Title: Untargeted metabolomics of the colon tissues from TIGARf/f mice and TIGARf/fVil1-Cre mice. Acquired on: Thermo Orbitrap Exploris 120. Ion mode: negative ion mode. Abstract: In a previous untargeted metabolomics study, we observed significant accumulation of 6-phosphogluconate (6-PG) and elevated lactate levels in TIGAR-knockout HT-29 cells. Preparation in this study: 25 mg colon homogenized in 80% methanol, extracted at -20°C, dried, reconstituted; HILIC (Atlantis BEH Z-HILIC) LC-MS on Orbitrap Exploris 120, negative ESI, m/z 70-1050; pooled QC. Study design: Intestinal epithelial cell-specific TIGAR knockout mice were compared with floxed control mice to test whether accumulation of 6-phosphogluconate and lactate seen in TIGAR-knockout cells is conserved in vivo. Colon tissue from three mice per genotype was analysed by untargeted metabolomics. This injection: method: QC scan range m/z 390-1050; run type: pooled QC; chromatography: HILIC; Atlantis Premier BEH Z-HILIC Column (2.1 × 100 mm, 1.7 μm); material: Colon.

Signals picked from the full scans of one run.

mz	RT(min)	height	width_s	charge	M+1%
498.939	2.25	1.7e4	5	-	-
511.938	2.25	1.3e4	7	-	-
574.993	2.26	3.5e4	47	1	17
659.971	2.26	3.3e4	48	-	-
577.968	2.26	3.3e4	17	1	17
413.961	2.26	2.7e4	20	-	-
593.942	2.26	2.4e4	12	-	-
495.964	2.26	2.4e4	6	-	-
580.942	2.26	2.2e4	7	-	-
492.990	2.26	2.1e4	49	-	-
596.916	2.26	1.7e4	22	-	-
458.099	2.29	2.4e4	3	-	-
540.103	2.29	1.7e4	3	-	-
622.106	2.30	1.2e4	3	-	-
654.958	2.34	1.5e4	30	-	-
739.852	2.36	1.3e4	46	-	-
639.889	2.40	1.1e4	45	-	-
720.901	2.42	1.9e4	48	-	-
617.913	2.42	1.3e4	51	-	-
458.099	2.47	1.1e4	2	-	-
711.911	2.48	1.2e4	49	-	-
638.898	2.53	1.9e4	49	-	-
438.967	2.59	1.9e4	29	-	-
562.987	2.59	1.7e4	48	-	-
823.976	2.59	1.2e4	47	-	-
610.988	2.60	1.1e4	20	-	-
509.021	2.60	1.5e4	43	-	-
793.915	2.60	1.3e4	16	-	-
626.935	2.61	1.4e4	47	-	-
642.991	2.61	1.1e4	45	-	-
668.951	2.61	1.4e4	18	-	-
630.914	2.61	1.1e4	19	-	-
480.984	2.63	4.0e4	55	-	-
614.940	2.63	1.4e4	32	-	-
602.973	2.67	1.2e4	20	-	-
398.981	2.68	2.1e4	54	-	-
456.941	2.68	1.4e4	25	-	-
688.947	2.69	1.3e4	17	-	-
726.910	2.69	1.2e4	18	-	-
441.941	2.69	1.1e4	32	-	-
